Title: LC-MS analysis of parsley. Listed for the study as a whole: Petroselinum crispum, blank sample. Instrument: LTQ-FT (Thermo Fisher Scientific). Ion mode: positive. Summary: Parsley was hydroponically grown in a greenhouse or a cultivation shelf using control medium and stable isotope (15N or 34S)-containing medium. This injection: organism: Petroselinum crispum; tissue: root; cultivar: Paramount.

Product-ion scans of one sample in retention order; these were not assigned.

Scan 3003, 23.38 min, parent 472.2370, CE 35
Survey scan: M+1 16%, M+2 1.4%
212.991 17
221.036 32
289.113 14
293.753 55
302.736 16
311.792 100
324.931 16
345.959 14
384.829 21
395.368 14
427.893 17
436.252 28
455.673 36
456.391 20

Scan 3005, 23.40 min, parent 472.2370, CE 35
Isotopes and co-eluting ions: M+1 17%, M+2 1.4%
145.115 9
174.150 23
226.896 11
264.151 100
265.077 41
295.925 10
341.220 22
357.101 8
368.794 9
372.056 9
389.299 12
427.166 11
429.077 18
454.523 29

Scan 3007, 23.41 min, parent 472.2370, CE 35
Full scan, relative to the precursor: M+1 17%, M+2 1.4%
134.078 15
259.240 10
264.088 25
265.958 35
288.969 44
304.248 23
307.979 10
311.997 100
324.897 24
342.696 40
345.002 16
413.389 16
415.396 9
456.233 62

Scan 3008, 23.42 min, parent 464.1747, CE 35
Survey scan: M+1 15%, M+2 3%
170.055 6
314.253 8
315.267 6
332.177 100
333.259 64
446.228 5
447.319 8

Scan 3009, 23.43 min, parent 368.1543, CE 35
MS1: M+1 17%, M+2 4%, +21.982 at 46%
131.937 100
166.956 4
175.124 3
220.109 5
237.078 28
263.880 3
282.019 5
302.007 9
321.777 5
344.843 7
349.255 7
350.237 10

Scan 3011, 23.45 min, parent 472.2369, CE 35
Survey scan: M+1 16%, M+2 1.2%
174.064 7
258.717 8
264.085 100
295.161 12
339.952 8
454.304 8

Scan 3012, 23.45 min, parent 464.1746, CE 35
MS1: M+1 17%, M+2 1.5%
170.080 6
314.273 9
332.185 100
446.232 7

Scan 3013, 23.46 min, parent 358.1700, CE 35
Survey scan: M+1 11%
208.896 9
229.076 3
259.245 3
293.903 4
295.021 100
311.899 6
339.988 14
340.832 61

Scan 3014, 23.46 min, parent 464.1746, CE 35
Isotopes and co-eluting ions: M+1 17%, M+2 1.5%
170.074 7
171.063 3
314.177 8
315.298 9
332.128 100
333.194 72
446.218 6
447.266 8

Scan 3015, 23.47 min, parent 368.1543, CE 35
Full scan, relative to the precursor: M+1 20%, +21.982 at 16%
114.929 4
132.005 100
188.126 7
237.110 37
239.170 5
263.984 5
282.325 4
296.004 11
301.997 9
322.357 5
345.059 11
348.204 4
350.134 4

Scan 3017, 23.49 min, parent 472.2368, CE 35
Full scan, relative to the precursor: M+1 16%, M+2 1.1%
173.997 21
208.938 4
258.858 34
264.097 100
295.038 18
338.040 4
340.005 17
341.152 4
453.422 4
454.211 7

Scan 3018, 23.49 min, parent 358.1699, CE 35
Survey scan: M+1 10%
149.882 4
151.105 4
208.942 6
258.810 27
294.112 4
294.988 100
312.273 11
339.344 4
340.716 77

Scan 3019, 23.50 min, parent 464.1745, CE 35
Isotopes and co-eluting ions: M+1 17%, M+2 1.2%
170.130 7
171.153 3
314.195 8
315.211 5
332.173 100
333.172 68
446.237 7
447.314 8

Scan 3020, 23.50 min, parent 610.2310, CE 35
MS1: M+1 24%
355.309 68
407.237 64
478.651 69
479.472 45
481.009 41
512.237 46
519.868 64
564.154 37
582.326 91
592.066 100

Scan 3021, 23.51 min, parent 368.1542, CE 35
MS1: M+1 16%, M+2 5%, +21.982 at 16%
132.012 100
187.988 4
237.090 15
258.059 5
289.857 5
296.297 3
309.123 4
350.200 10
358.761 6

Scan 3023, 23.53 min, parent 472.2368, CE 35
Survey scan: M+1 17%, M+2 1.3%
241.101 7
258.873 7
264.094 100
295.026 22
339.112 5
340.070 6
454.259 5

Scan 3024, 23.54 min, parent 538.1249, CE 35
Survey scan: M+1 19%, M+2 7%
231.068 5
306.151 10
317.160 4
334.052 100
409.134 80
520.234 12

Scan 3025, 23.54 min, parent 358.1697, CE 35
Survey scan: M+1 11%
114.978 4
163.021 4
258.322 10
258.960 26
294.929 100
340.412 69
341.054 30

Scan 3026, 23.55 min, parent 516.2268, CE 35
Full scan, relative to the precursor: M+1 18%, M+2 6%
185.148 29
205.096 92
215.101 14
233.224 91
284.214 40
360.253 15
375.763 13
385.193 16
386.979 100
397.045 27
401.911 14
451.209 12
498.342 57
499.663 13

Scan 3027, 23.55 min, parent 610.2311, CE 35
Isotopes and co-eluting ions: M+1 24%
359.819 26
395.122 21
470.177 100
509.614 22
520.254 41
524.176 19
550.123 41

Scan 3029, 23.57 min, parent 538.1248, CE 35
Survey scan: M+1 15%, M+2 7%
231.056 5
306.028 9
317.062 5
334.012 100
409.176 80
520.197 13

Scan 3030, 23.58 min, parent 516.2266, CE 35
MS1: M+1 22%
205.051 100
233.041 28
284.343 27
325.144 13
354.288 19
368.152 18
370.319 15
384.767 17
386.087 13
387.180 77
398.026 35
490.045 15
498.040 32
499.442 21

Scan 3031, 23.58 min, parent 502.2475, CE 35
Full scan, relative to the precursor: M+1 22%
162.922 53
239.223 100
326.114 71
333.995 83
371.264 59
398.148 53
412.076 53
456.114 77
493.435 65

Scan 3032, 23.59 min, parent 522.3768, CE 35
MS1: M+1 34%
182.074 100
314.135 11
360.125 10
375.318 8
393.000 6
396.352 8
453.949 6
478.259 8
493.820 9

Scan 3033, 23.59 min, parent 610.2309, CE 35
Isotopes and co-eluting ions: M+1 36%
470.119 44
481.292 100

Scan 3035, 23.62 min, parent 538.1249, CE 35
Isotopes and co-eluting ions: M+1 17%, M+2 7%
231.097 5
306.119 9
317.170 4
334.135 100
409.103 82
520.223 11

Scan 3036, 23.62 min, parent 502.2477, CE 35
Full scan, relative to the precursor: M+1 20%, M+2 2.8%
208.903 18
239.143 27
270.942 49
325.087 100
370.988 51
385.911 29
414.100 29
444.180 40
456.294 36
473.436 49
485.036 67
492.710 49

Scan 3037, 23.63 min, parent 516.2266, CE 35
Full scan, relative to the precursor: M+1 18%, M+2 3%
204.944 100
233.185 53
278.129 28
286.050 11
304.271 41
354.242 11
385.974 29
387.265 41
398.445 27
426.252 12
470.240 16
497.829 41
498.833 14

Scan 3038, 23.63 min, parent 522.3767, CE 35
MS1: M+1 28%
165.207 12
182.043 100
390.975 6
392.985 6
394.111 4
402.482 8
424.067 8
425.287 6
426.765 7
444.524 7
458.230 6
504.512 7

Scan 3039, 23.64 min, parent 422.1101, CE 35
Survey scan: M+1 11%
170.930 31
260.076 100
404.109 9

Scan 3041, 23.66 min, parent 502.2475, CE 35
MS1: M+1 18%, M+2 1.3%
144.938 29
254.095 26
324.970 97
326.262 63
340.082 40
384.077 34
437.945 63
443.031 75
444.123 34
456.235 34
484.205 100
485.314 37

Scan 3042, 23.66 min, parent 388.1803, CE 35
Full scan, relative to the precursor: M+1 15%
144.995 12
162.908 17
208.915 87
219.062 3
300.176 4
325.021 100
344.246 15
346.839 5
370.300 19
371.014 22
379.290 8

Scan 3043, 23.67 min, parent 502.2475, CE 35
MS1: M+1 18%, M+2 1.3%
208.957 42
280.934 62
283.330 71
291.152 67
324.377 100
326.216 52
331.197 47
340.997 81
351.328 86
374.134 66
387.092 47
388.237 81
405.414 57
443.067 52

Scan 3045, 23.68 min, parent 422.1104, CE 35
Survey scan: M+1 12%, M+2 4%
171.054 31
260.006 100
386.084 3
404.248 8

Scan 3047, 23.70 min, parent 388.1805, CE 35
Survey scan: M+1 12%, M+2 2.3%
144.971 8
162.889 24
208.887 85
324.988 100
344.004 6
369.420 5
370.729 37

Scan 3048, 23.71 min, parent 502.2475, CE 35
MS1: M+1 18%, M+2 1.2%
293.119 36
341.214 28
356.398 36
374.171 41
385.145 100
387.014 100
398.824 38
410.065 44
457.264 23
459.375 44
465.357 43
484.735 33
485.451 44

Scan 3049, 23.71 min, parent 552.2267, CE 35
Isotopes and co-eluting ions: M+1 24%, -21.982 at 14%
165.046 9
182.051 100

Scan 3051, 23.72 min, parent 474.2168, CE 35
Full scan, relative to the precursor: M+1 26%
265.939 55
275.915 55
308.254 78
324.944 49
355.992 55
387.680 100
410.295 60

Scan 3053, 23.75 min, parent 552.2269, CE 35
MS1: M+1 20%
164.996 13
181.979 100

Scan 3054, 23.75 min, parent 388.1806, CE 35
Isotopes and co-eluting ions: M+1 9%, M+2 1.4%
144.950 8
162.813 17
208.874 91
325.005 100
370.198 9
370.866 31

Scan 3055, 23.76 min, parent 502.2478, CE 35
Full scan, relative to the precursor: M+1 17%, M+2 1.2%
209.804 8
220.801 10
325.097 11
340.787 7
368.776 8
385.236 16
398.726 100
435.072 14
456.070 10
485.233 13
485.840 21
493.735 13

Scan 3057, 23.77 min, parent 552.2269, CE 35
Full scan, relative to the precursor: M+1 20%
164.984 12
182.018 100
183.143 10

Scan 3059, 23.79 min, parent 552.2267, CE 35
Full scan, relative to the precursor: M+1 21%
165.022 16
181.998 100

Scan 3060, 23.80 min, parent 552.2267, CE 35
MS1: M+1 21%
164.944 13
182.016 100
183.079 4

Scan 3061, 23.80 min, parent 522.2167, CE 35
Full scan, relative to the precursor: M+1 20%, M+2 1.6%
165.077 16
181.984 100
332.343 7
390.073 5

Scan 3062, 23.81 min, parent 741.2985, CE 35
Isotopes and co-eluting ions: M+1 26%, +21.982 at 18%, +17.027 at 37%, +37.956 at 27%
391.300 56
519.406 39
536.953 100
559.456 48
706.447 44
723.163 72

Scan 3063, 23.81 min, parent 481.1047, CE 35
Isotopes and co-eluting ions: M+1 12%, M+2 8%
352.083 100
463.223 6

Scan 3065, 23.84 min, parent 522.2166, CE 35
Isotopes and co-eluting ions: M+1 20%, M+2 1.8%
164.990 16
182.084 100

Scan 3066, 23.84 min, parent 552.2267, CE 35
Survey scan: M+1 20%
164.949 10
182.006 100
183.115 4

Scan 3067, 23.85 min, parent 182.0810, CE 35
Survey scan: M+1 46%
136.138 26
164.959 100

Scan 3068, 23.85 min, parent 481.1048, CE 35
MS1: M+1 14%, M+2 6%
352.104 100
463.194 7

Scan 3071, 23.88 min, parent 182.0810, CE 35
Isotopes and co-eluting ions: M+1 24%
135.976 25
164.966 100

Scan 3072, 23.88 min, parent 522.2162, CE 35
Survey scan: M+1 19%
164.985 17
182.049 100
183.075 4
395.213 3

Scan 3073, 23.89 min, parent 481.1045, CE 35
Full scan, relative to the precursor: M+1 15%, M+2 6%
352.089 100
463.232 8

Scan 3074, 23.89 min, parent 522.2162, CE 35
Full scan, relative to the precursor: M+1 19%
165.024 20
166.127 7
182.093 100
183.082 58
345.263 3
390.996 5

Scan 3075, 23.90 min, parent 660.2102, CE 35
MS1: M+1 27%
416.785 37
474.557 30
526.286 52
624.223 68
642.444 100

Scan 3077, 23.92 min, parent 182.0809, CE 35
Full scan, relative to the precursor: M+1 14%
136.031 25
164.928 100

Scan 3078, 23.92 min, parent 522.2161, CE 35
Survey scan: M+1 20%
164.998 15
181.976 100
182.984 6

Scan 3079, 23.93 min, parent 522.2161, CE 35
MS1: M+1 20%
165.067 7
166.029 23
181.994 100
182.962 64
228.069 4
390.267 10
391.366 5
504.751 4
505.434 4

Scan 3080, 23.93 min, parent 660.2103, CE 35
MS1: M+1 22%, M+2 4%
477.201 91
479.132 24
498.398 34
515.096 36
557.417 51
558.343 30
576.310 33
616.149 45
642.047 100
642.775 63

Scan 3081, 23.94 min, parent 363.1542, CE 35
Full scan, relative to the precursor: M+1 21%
135.910 4
164.973 9
182.064 100
317.170 4
345.069 6

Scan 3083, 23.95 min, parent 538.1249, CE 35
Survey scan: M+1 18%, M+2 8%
231.090 4
306.132 11
317.159 4
334.068 100
409.070 76
520.281 12

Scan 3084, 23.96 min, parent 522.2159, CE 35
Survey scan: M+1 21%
164.966 20
166.022 11
181.982 100
183.061 82
390.384 5
391.416 14

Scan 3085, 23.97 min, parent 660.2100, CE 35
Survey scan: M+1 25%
216.723 34
412.916 21
439.284 59
637.312 100

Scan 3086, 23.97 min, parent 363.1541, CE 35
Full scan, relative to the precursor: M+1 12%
164.989 5
182.017 100
317.175 5

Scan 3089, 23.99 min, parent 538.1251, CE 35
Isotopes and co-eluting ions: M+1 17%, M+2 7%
231.019 5
306.104 12
317.115 6
334.058 100
409.090 77
520.304 12

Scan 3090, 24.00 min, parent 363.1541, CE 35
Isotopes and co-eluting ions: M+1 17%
136.058 3
165.010 8
182.033 100
316.256 4
317.142 5
345.014 3

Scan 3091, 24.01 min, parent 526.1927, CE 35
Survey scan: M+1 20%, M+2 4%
164.997 15
181.989 100
183.047 6

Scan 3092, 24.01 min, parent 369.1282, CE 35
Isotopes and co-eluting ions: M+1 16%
135.935 4
164.961 10
182.057 100
351.168 3

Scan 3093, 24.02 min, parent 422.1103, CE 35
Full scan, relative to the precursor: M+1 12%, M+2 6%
170.958 29
259.988 100
404.266 9

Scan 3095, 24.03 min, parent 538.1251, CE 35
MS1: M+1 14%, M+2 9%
231.039 6
305.992 8
317.144 5
334.039 100
409.129 80
520.222 13

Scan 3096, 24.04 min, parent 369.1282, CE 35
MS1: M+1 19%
164.991 10
182.049 100

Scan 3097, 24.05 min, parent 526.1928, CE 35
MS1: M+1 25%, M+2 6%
165.049 22
182.031 100
183.148 8
397.203 5
467.098 4

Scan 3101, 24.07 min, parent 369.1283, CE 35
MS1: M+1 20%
136.094 4
165.021 10
181.996 100

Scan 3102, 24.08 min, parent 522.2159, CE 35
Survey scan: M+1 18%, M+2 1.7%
165.036 25
165.986 6
182.064 100
183.016 59
183.958 5
185.209 6
344.415 3
363.115 8

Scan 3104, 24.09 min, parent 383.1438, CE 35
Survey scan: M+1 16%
203.056 7
217.113 5
221.106 10
227.025 3
245.173 7
263.035 68
329.265 4
347.223 17
348.179 5
365.167 100

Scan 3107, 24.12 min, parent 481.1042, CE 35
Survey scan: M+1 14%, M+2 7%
352.128 100
353.126 34
463.262 6
464.294 4

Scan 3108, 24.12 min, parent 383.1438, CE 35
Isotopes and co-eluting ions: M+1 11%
203.098 9
217.101 5
221.085 10
227.139 5
245.023 9
263.043 68
329.232 5
347.184 11
348.252 6
365.168 100

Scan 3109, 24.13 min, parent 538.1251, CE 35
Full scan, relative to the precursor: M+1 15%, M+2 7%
231.106 5
306.117 9
307.114 8
318.170 4
334.039 82
335.086 100
409.117 57
410.144 92
521.319 20

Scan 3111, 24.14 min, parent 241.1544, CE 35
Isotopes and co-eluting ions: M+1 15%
83.920 22
97.961 4
127.958 32
143.995 15
168.078 3
196.042 100
213.180 5
223.076 3

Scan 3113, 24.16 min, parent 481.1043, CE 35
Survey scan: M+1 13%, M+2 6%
352.081 100
353.077 47
463.195 7
464.271 5

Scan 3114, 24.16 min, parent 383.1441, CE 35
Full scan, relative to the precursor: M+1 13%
203.055 10
217.119 7
221.103 9
227.071 5
245.130 8
263.050 65
299.121 4
329.205 3
347.192 14
348.227 6
365.230 100

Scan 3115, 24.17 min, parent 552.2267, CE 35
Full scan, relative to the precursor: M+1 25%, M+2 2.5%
164.896 22
182.053 100
239.098 30
294.930 8
371.043 24
433.942 4
456.165 5
471.336 4
492.272 6
534.235 21

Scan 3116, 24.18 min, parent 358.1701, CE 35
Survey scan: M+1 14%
151.135 10
196.150 33
209.110 8
226.051 4
258.914 20
286.105 4
294.973 100
302.107 5
316.983 8
339.684 11
341.061 26

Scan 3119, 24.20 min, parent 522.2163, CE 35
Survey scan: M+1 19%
165.018 18
182.101 100
390.317 4

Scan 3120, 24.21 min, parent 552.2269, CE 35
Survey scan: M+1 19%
165.047 14
182.043 100
238.936 29
294.980 7
370.937 25
508.171 4
509.014 4
533.832 4

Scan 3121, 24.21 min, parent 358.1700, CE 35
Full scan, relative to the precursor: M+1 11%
150.978 6
176.189 4
196.019 64
208.933 4
229.281 5
258.842 23
294.940 100
296.184 5
317.268 5
322.152 4
339.696 11
340.699 92

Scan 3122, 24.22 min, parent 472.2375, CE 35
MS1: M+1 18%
209.131 8
244.242 7
264.040 18
276.117 10
295.261 10
314.189 6
364.940 6
376.224 7
383.263 9
419.205 11
436.479 10
454.342 100
455.434 14
463.066 9

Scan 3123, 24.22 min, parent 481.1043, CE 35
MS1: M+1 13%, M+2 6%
336.129 3
352.129 35
353.089 75
354.102 100
464.273 6
465.317 9

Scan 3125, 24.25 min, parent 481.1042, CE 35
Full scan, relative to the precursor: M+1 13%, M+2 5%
352.088 100
463.151 7

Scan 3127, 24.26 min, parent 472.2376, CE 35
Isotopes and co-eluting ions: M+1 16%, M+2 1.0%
145.097 10
173.880 11
217.187 22
264.187 42
281.184 16
333.112 12
340.192 15
427.979 28
445.137 17
454.417 100
464.365 12
